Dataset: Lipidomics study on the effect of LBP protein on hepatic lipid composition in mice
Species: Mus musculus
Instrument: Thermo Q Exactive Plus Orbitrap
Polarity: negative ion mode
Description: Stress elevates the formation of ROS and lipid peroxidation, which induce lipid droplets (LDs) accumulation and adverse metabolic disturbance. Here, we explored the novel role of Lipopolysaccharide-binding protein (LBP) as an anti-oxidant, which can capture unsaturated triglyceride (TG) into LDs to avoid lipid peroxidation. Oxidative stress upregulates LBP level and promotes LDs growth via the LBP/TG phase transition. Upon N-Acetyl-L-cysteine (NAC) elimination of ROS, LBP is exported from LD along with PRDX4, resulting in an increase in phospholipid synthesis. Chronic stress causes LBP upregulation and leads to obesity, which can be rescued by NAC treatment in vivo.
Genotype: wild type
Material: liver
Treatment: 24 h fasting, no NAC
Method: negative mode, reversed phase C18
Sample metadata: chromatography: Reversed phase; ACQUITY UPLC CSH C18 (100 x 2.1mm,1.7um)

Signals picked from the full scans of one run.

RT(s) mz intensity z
243 734.4211 6.4e4 1
243 720.4429 6.4e4 1
244 762.4539 5.7e5 1
244 509.1446 6.4e4 -
245 746.4593 1.8e5 1
245 586.1859 6.0e4 -
247 686.4224 6.0e5 1
247 670.4279 3.9e5 1
247 437.3042 3.1e5 1
247 518.1976 2.2e5 1
247 399.2514 2.1e5 1
247 634.3914 1.6e5 1
247 479.1946 1.5e5 1
247 722.5040 1.4e5 1
247 618.3968 7.0e4 -
247 663.5371 6.4e4 -
247 529.2092 6.3e4 -
247 526.4110 5.7e4 -
248 447.3328 7.6e5 1
248 299.2590 4.3e5 1
248 243.0620 3.0e5 -
248 510.1535 2.3e5 1
248 608.3970 1.8e5 1
248 236.1051 1.6e5 -
248 522.1937 1.6e5 -
248 659.5071 1.2e5 -
248 513.2320 1.2e5 -
248 601.3893 9.4e4 -
248 390.1271 8.5e4 -
248 441.2264 8.0e4 -
248 767.6229 7.5e4 -
248 402.3012 7.3e4 -
248 449.2718 7.2e4 -
248 665.1854 7.1e4 -
248 354.1505 6.9e4 -
248 789.5680 6.9e4 -
248 467.2394 6.2e4 -
248 666.8428 6.0e4 -
249 502.2236 9.7e5 1
249 378.9183 8.2e5 -
249 232.9308 7.2e5 -
249 353.1638 7.0e5 -
249 235.9258 5.0e5 -
249 249.9778 4.1e5 -
249 371.1530 2.9e5 -
249 396.8909 2.6e5 -
249 256.9549 2.6e5 -
249 353.2698 2.4e5 1
249 233.9297 2.2e5 -
249 576.3294 2.1e5 1
249 367.2852 2.0e5 -
249 423.1456 1.8e5 -
249 226.9657 1.8e5 -
249 430.1134 1.7e5 -
249 427.1143 1.6e5 -
249 493.2409 1.3e5 -
249 371.9008 1.1e5 -
249 432.1137 1.1e5 -
249 210.9492 9.6e4 -
249 692.6200 9.3e4 -
249 616.2851 9.0e4 -
249 393.2778 8.5e4 -
249 398.1613 8.4e4 -
249 532.8658 7.9e4 -
249 834.5519 7.8e4 1
249 721.5807 7.7e4 -
249 289.0678 7.6e4 -
249 644.3163 7.2e4 -
249 684.2723 6.5e4 -
249 549.3009 6.3e4 -
249 332.9217 6.0e4 -
249 388.2529 5.9e4 -
249 221.1178 5.5e4 -
251 206.9722 8.2e5 1
251 299.9189 4.8e5 1
251 384.1609 4.0e5 1
251 1470.1817 3.2e5 1
251 456.2185 1.9e5 -
251 445.2753 1.8e5 1
251 402.8849 1.6e5 -
251 570.2113 1.3e5 -
251 440.1718 1.3e5 -
251 793.7108 1.2e5 1
251 506.3522 1.2e5 -
251 435.1155 8.2e4 -
251 221.0244 8.1e4 -
251 203.0597 6.9e4 -
251 446.1610 6.3e4 -
251 575.3741 6.1e4 -
251 500.2281 5.8e4 -
252 467.3204 6.8e5 1
252 583.4759 4.8e5 1
252 373.2402 3.9e5 1
252 431.1123 1.6e5 -
252 588.8983 1.6e5 -
252 467.1896 1.6e5 -
252 393.8935 1.4e5 -
252 458.8615 1.3e5 -
252 573.1107 7.7e4 -
252 372.2440 7.5e4 -
